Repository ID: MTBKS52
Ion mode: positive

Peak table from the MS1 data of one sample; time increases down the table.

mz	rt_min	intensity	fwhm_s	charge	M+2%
632.603	15.84	3.7e1	4	-	-
572.488	15.84	3.3e1	4	-	-
357.257	15.84	2.2e1	9	-	-
511.489	15.84	2.0e1	6	-	-
371.271	15.84	1.4e1	5	-	-
522.501	15.85	3.6e1	11	-	-
393.219	15.85	3.4e1	5	-	-
658.613	15.85	3.2e1	4	-	-
354.191	15.85	2.9e1	5	-	-
498.491	15.85	2.4e1	5	-	-
519.464	15.85	1.5e1	4	-	-
564.550	15.86	5.2e1	4	-	-
284.918	15.86	2.7e1	5	-	-
520.473	15.86	2.6e1	4	-	-
607.591	15.86	2.2e1	6	-	-
102.131	15.86	1.2e1	4	-	-
647.638	15.86	2.8e1	3	-	-
565.539	15.86	2.8e1	8	-	-
546.506	15.86	2.6e1	8	-	-
506.471	15.86	1.9e1	6	-	-
675.679	15.86	1.6e1	4	-	-
927.232	15.86	1.6e1	7	-	-
550.536	15.87	5.3e1	7	-	-
576.545	15.87	5.1e1	8	1	-
538.528	15.87	5.1e1	9	-	-
644.624	15.87	2.6e1	4	-	-
562.534	15.88	4.7e1	13	-	-
609.607	15.88	2.8e1	17	-	-
542.551	15.88	2.7e1	4	-	-
619.597	15.88	2.3e1	4	-	-
686.639	15.88	2.0e1	9	-	-
637.388	15.88	1.7e1	6	-	-
391.284	15.88	1.7e1	8	-	-
682.599	15.88	1.4e1	4	-	-
524.521	15.89	5.3e1	5	-	-
339.341	15.89	2.5e1	5	-	-
570.595	15.89	2.2e1	10	-	-
445.313	15.89	1.9e1	3	-	-
584.610	15.89	1.7e1	4	-	-
528.418	15.89	1.5e1	4	-	-
634.626	15.90	4.9e1	4	-	-
963.608	15.90	1.3e1	4	-	-
708.482	15.90	1.2e1	7	-	-
548.505	15.91	3.5e1	5	-	-
595.596	15.91	3.5e1	12	-	-
602.567	15.91	3.4e1	3	-	-
508.484	15.91	3.1e1	10	-	-
597.608	15.91	1.7e1	5	-	-
582.586	15.91	4.4e1	5	-	-
510.488	15.91	3.8e1	7	-	-
632.593	15.91	3.7e1	4	-	-
642.577	15.91	2.4e1	5	-	-
556.557	15.91	2.4e1	5	-	-
645.610	15.91	2.1e1	3	-	-
660.645	15.92	3.3e1	10	-	-
600.403	15.92	2.8e1	6	-	-
565.556	15.92	2.6e1	6	-	-
165.992	15.92	1.7e1	5	-	-
634.616	15.93	4.7e1	5	-	-
610.621	15.93	3.9e1	7	-	-
674.651	15.93	3.7e1	4	-	-
633.416	15.93	2.1e1	6	-	-
532.474	15.93	2.0e1	5	-	-
599.401	15.93	1.7e1	13	-	-
445.306	15.93	1.7e1	4	-	-
678.695	15.93	1.6e1	4	-	-
718.718	15.93	1.5e1	5	-	-
473.333	15.93	1.2e1	3	-	-
583.451	15.93	1.0e1	5	-	-
110.017	15.94	5.1e1	5	-	-
243.887	15.94	4.5e1	9	-	-
182.188	15.94	3.0e1	13	-	-
100.956	15.94	1.6e1	6	-	-
568.568	15.95	4.7e1	4	1	-
579.554	15.95	2.8e1	4	-	-
553.552	15.95	2.6e1	7	-	-
103.957	15.95	2.4e1	15	-	-
541.541	15.95	2.4e1	10	-	-
621.609	15.95	2.4e1	3	-	-
523.484	15.95	1.8e1	5	-	-
224.992	15.95	1.3e1	7	-	-
583.593	15.96	3.1e1	12	-	-
453.783	15.96	1.9e1	3	-	-
528.557	15.96	1.7e1	7	-	-
673.644	15.96	1.5e1	11	-	-
335.277	15.96	1.3e1	4	-	-
223.988	15.97	4.1e1	11	-	-
112.518	15.97	3.5e1	10	-	-
638.654	15.97	2.6e1	6	-	-
652.688	15.97	2.0e1	5	-	-
510.495	15.97	4.5e1	4	-	-
642.590	15.97	2.9e1	8	-	-
401.278	15.97	2.3e1	4	-	-
136.022	15.97	1.8e1	6	-	-
486.269	15.97	1.6e1	3	-	-
933.610	15.98	4.6e1	3	-	-
524.519	15.98	4.5e1	4	-	-
688.639	15.98	1.8e1	3	-	-
651.669	15.98	1.7e1	3	-	-
429.321	15.98	1.4e1	4	-	-
110.518	15.98	1.0e1	4	-	-
582.595	15.99	4.7e1	9	-	-
146.981	15.99	4.3e1	12	-	-
638.642	15.99	3.5e1	5	-	-
690.677	15.99	2.1e1	5	-	-
927.226	15.99	1.9e1	9	-	-
954.550	15.99	1.5e1	4	-	-
689.671	15.99	1.3e1	6	-	-
492.454	15.99	1.3e1	3	-	-
327.237	15.99	1.2e1	3	-	-
602.547	16.00	3.3e1	6	-	-
113.966	16.00	2.4e1	6	-	-
814.500	16.00	2.3e1	7	-	-
616.577	16.01	4.2e1	6	-	-
243.884	16.01	3.8e1	4	-	-
676.664	16.01	2.7e1	5	-	-
575.512	16.01	1.7e1	5	-	-
639.654	16.01	1.4e1	5	-	-
730.695	16.01	1.1e1	6	-	-
568.578	16.02	5.0e1	9	-	-
609.602	16.02	3.0e1	17	-	-
714.686	16.02	1.4e1	4	2	-
509.312	16.02	1.4e1	4	-	-
618.586	16.02	5.3e1	38	-	-
634.628	16.02	4.4e1	6	1	-
512.505	16.02	3.9e1	9	-	-
567.561	16.02	3.1e1	4	-	-
546.497	16.02	2.7e1	7	-	-
706.692	16.02	1.9e1	4	-	-
556.462	16.02	1.3e1	5	-	-
616.416	16.03	2.6e1	5	-	-
145.956	16.03	2.6e1	7	-	-
102.126	16.03	1.9e1	6	-	-
500.519	16.03	1.7e1	3	-	-
540.557	16.04	3.9e1	7	-	-
674.648	16.04	3.2e1	3	-	-
615.398	16.04	3.2e1	5	-	-
565.539	16.04	2.7e1	3	-	-
659.628	16.04	2.0e1	9	-	-
170.095	16.04	1.4e1	3	-	-
124.087	16.04	9.6e0	6	-	-
620.613	16.05	5.1e1	3	-	-
581.580	16.05	3.9e1	14	-	-
605.582	16.05	3.7e1	25	-	-
508.484	16.05	2.8e1	10	-	-
644.606	16.05	2.6e1	3	-	-
498.496	16.05	2.5e1	6	-	-
523.497	16.05	2.1e1	9	-	-
395.217	16.05	1.5e1	3	-	-
720.730	16.05	9.4e0	6	-	-
932.614	16.06	3.3e1	4	-	-
603.535	16.06	2.5e1	5	-	-
586.509	16.06	2.2e1	4	-	-
494.471	16.06	1.8e1	3	-	-
656.601	16.06	1.7e1	5	-	-
518.466	16.06	1.4e1	4	-	-
638.636	16.07	3.7e1	3	-	-
349.276	16.07	3.4e1	4	-	-
102.129	16.07	2.4e1	6	-	-
569.576	16.07	2.3e1	4	-	-
149.023	16.07	1.8e1	7	-	-
245.877	16.07	1.7e1	3	-	-
532.483	16.07	1.3e1	2	-	-
582.583	16.08	4.7e1	4	-	-
610.620	16.08	3.6e1	8	-	-
112.087	16.08	1.8e1	4	-	-
547.515	16.08	1.4e1	3	-	-
554.556	16.08	5.2e1	10	-	-
618.596	16.08	4.8e1	9	-	-
293.286	16.08	3.3e1	4	-	-
113.963	16.08	2.2e1	3	-	-
482.471	16.08	1.9e1	5	-	-
763.526	16.08	1.6e1	5	-	-
163.987	16.08	1.3e1	5	-	-
620.433	16.08	1.1e1	7	-	-
538.524	16.09	4.7e1	9	-	-
536.513	16.09	4.3e1	8	-	-
579.563	16.09	2.9e1	8	-	-
498.505	16.09	2.6e1	6	-	-
623.633	16.09	2.3e1	4	-	-
407.330	16.09	2.1e1	13	-	-
598.519	16.09	1.7e1	3	-	-
527.542	16.09	1.4e1	9	-	-
544.482	16.09	1.3e1	7	-	-
604.568	16.10	5.1e1	6	-	-
182.191	16.10	3.4e1	12	-	-
664.661	16.10	2.9e1	7	-	-
542.567	16.10	1.6e1	4	-	-
901.517	16.10	1.5e1	3	-	-
143.960	16.11	4.8e1	8	-	-
650.650	16.11	3.8e1	20	-	-
103.956	16.11	2.0e1	3	-	-
140.962	16.11	1.4e1	4	-	-
548.518	16.12	3.8e1	6	1	-
616.579	16.12	3.4e1	5	-	-
662.647	16.12	3.0e1	4	-	-
603.565	16.12	2.4e1	9	-	-
927.237	16.12	1.9e1	7	-	-
535.484	16.12	1.7e1	5	-	-
704.711	16.12	1.4e1	4	-	-
562.532	16.13	4.6e1	7	-	-
646.623	16.13	4.2e1	4	-	-
633.603	16.13	2.6e1	8	-	-
715.189	16.13	2.2e1	7	-	-
113.967	16.13	1.8e1	2	-	-
521.470	16.13	1.6e1	10	-	-
673.636	16.13	1.3e1	5	-	-
105.956	16.13	1.3e1	3	-	-
273.171	16.13	1.3e1	6	-	-
562.522	16.13	3.5e1	8	-	-
596.601	16.13	3.4e1	7	-	-
611.633	16.13	2.4e1	4	-	-
619.589	16.13	2.1e1	4	-	-
524.506	16.14	4.6e1	16	-	-
526.524	16.14	3.3e1	8	-	-
560.504	16.14	2.5e1	3	-	-
284.908	16.14	2.3e1	4	-	-
651.663	16.14	1.8e1	5	-	-
659.642	16.14	1.5e1	5	-	-
228.192	16.14	1.2e1	6	-	-
147.934	16.14	1.1e1	3	-	-
620.602	16.15	4.9e1	5	-	-
522.485	16.15	3.7e1	3	-	-
642.585	16.15	2.9e1	10	-	-
631.602	16.15	1.7e1	2	-	-
536.508	16.16	4.2e1	10	-	-
617.411	16.16	2.6e1	3	-	-
577.384	16.16	1.2e1	5	-	-
690.675	16.17	3.3e1	3	-	-
539.537	16.17	2.5e1	14	-	-
561.521	16.17	1.5e1	6	-	-
634.625	16.18	4.8e1	4	-	-
582.583	16.18	4.1e1	4	-	-
182.194	16.18	3.8e1	4	-	-
600.418	16.18	3.7e1	4	-	-
574.526	16.18	3.1e1	3	-	-
140.992	16.18	2.8e1	5	-	-
399.309	16.18	2.6e1	5	-	-
413.282	16.18	2.0e1	4	-	-
625.664	16.18	1.4e1	4	-	-
636.626	16.19	3.8e1	8	-	-
624.642	16.19	3.1e1	5	-	-
658.626	16.19	2.8e1	3	-	-
452.403	16.19	1.7e1	5	-	-
617.594	16.19	1.6e1	5	-	-
101.508	16.19	1.0e1	6	-	-
606.597	16.19	5.1e1	5	-	-
556.570	16.19	2.2e1	3	-	-
665.441	16.19	1.3e1	5	-	-
608.599	16.20	5.2e1	10	-	-
622.624	16.20	4.6e1	10	1	-
616.571	16.20	3.9e1	8	-	-
385.291	16.20	2.9e1	5	-	-
550.535	16.21	4.7e1	6	-	-
648.627	16.21	4.2e1	8	-	-
146.979	16.21	3.6e1	10	-	-
650.654	16.21	3.5e1	8	-	-
574.518	16.21	2.9e1	3	-	-
614.569	16.21	2.1e1	5	-	-
494.474	16.21	1.8e1	4	-	-
601.408	16.21	1.8e1	5	-	-
250.171	16.21	1.7e1	9	-	-
402.288	16.21	8.3e0	3	-	-
604.574	16.22	5.1e1	20	1	-
610.619	16.22	4.1e1	5	-	-
663.454	16.22	1.8e1	4	-	-
142.991	16.22	1.2e1	3	-	-
129.991	16.22	7.1e0	5	-	-
524.517	16.23	3.9e1	6	-	-
662.650	16.23	3.8e1	4	1	-
646.621	16.23	3.7e1	7	-	-
637.650	16.23	2.2e1	5	-	-
241.895	16.23	1.6e1	4	-	-
687.635	16.23	1.5e1	4	-	-
158.970	16.23	1.1e1	4	-	-
310.308	16.24	3.7e1	3	-	-
103.960	16.24	2.6e1	6	-	-
937.594	16.24	2.6e1	5	-	-
611.631	16.24	2.0e1	6	-	-
380.333	16.24	1.7e1	5	-	-
651.422	16.24	1.7e1	3	-	-
184.985	16.24	4.1e1	10	-	-
624.617	16.24	3.7e1	5	-	-
357.263	16.24	2.6e1	3	-	-
556.562	16.24	1.8e1	4	-	-
112.520	16.24	1.7e1	9	-	-
707.483	16.24	1.3e1	4	-	-
479.429	16.24	1.3e1	5	-	-
149.026	16.24	1.2e1	5	-	-
102.069	16.24	8.4e0	5	-	-
576.542	16.25	4.7e1	8	-	-
585.414	16.25	3.4e1	3	-	-
140.995	16.25	2.8e1	3	-	-
186.980	16.25	2.4e1	5	-	-
617.582	16.25	1.9e1	4	-	-
473.339	16.25	1.7e1	4	-	-
401.281	16.26	2.9e1	3	-	-
443.333	16.26	2.7e1	8	-	-
676.661	16.26	2.5e1	6	-	-
495.462	16.26	1.9e1	6	-	-
124.090	16.26	1.5e1	5	-	-
582.588	16.27	5.3e1	6	-	-
632.602	16.27	4.2e1	15	-	-
524.500	16.27	3.9e1	4	-	-
607.591	16.27	3.4e1	6	-	-
583.410	16.27	2.6e1	3	-	-
928.230	16.27	1.4e1	5	-	-
567.409	16.28	3.8e1	5	-	-
548.503	16.28	3.4e1	3	-	-
494.456	16.28	2.7e1	4	-	-
619.601	16.28	2.1e1	8	-	-
489.344	16.28	1.9e1	4	-	-
651.657	16.28	1.3e1	6	-	-
576.533	16.29	5.0e1	7	1	-
538.530	16.29	4.7e1	14	-	-
616.584	16.29	3.3e1	6	-	-
526.412	16.29	2.3e1	4	-	-
145.952	16.29	1.6e1	5	-	-
526.522	16.30	3.9e1	4	-	-
648.635	16.30	3.3e1	3	1	-
660.642	16.30	2.5e1	6	-	-
341.269	16.30	2.0e1	3	-	-
415.292	16.30	1.7e1	6	-	-
492.446	16.30	1.7e1	6	-	-
540.535	16.30	3.5e1	8	-	-
146.979	16.30	2.9e1	4	-	-
634.140	16.30	2.5e1	3	-	-
508.468	16.30	2.3e1	5	-	-
535.494	16.30	2.0e1	8	-	-
612.621	16.30	1.3e1	5	-	-
530.440	16.30	1.3e1	5	-	-
568.565	16.31	5.1e1	10	-	-
620.595	16.31	4.9e1	5	-	-
538.520	16.31	4.9e1	6	-	-
610.607	16.31	3.9e1	3	1	-
508.485	16.31	2.8e1	5	-	-
410.348	16.31	2.0e1	4	-	-
684.631	16.31	1.8e1	4	-	-
555.549	16.31	1.5e1	4	-	-
622.610	16.32	4.4e1	7	-	-
600.544	16.32	2.7e1	5	-	-
223.987	16.32	2.7e1	9	-	-
569.581	16.32	2.4e1	5	-	-
537.527	16.32	2.2e1	4	-	-
250.185	16.32	1.4e1	5	-	-
149.021	16.32	1.1e1	7	-	-
112.086	16.33	2.0e1	3	-	-
424.348	16.33	1.4e1	4	-	-
596.608	16.34	4.6e1	8	-	-
524.511	16.34	3.7e1	8	-	-
565.560	16.34	2.4e1	4	-	-
702.688	16.34	2.1e1	5	-	-
545.472	16.34	1.5e1	6	-	-
453.772	16.34	1.3e1	4	-	-
143.961	16.35	3.7e1	14	-	-
510.487	16.35	3.1e1	3	-	-
595.597	16.35	2.8e1	5	-	-
546.486	16.35	2.8e1	5	-	-
391.283	16.35	1.6e1	4	-	-
593.571	16.35	4.1e1	11	-	-
650.643	16.35	3.1e1	4	-	-
140.999	16.35	2.4e1	3	-	-
173.077	16.35	7.1e0	5	-	-
606.281	16.36	4.4e1	2	-	-
336.327	16.36	3.0e1	4	-	-
551.530	16.36	2.9e1	7	-	-
534.496	16.36	2.8e1	7	-	-
678.682	16.36	2.3e1	7	-	-
496.480	16.36	2.2e1	5	-	-
170.101	16.36	1.2e1	4	-	-
245.877	16.36	1.2e1	6	-	-
584.480	16.36	1.2e1	5	-	-
608.608	16.37	5.3e1	16	-	-
399.311	16.37	3.0e1	7	-	-
591.563	16.37	2.9e1	4	-	-
556.580	16.37	2.1e1	6	-	-
751.532	16.37	1.8e1	6	-	-
584.613	16.37	1.6e1	4	-	-
100.012	16.37	1.5e1	11	-	-
112.518	16.37	1.4e1	5	-	-
408.365	16.37	1.4e1	3	-	-
495.476	16.37	1.3e1	5	-	-
689.526	16.37	1.2e1	5	-	-
590.563	16.38	4.6e1	10	-	-
562.525	16.38	3.4e1	4	-	-
182.193	16.38	3.3e1	10	-	-
652.665	16.38	2.7e1	4	-	-
556.570	16.38	2.6e1	5	-	-
549.514	16.38	2.0e1	4	-	-
624.640	16.39	3.5e1	5	-	-
510.494	16.39	2.9e1	2	-	-
441.328	16.39	1.7e1	5	-	-
693.719	16.39	8.6e0	3	-	-
578.562	16.40	4.7e1	4	-	-
184.989	16.40	4.3e1	11	-	-
674.651	16.40	2.6e1	12	1	-
140.994	16.40	2.2e1	9	-	-
401.290	16.41	3.6e1	5	-	-
313.236	16.41	3.1e1	8	-	-
616.568	16.41	2.9e1	6	-	-
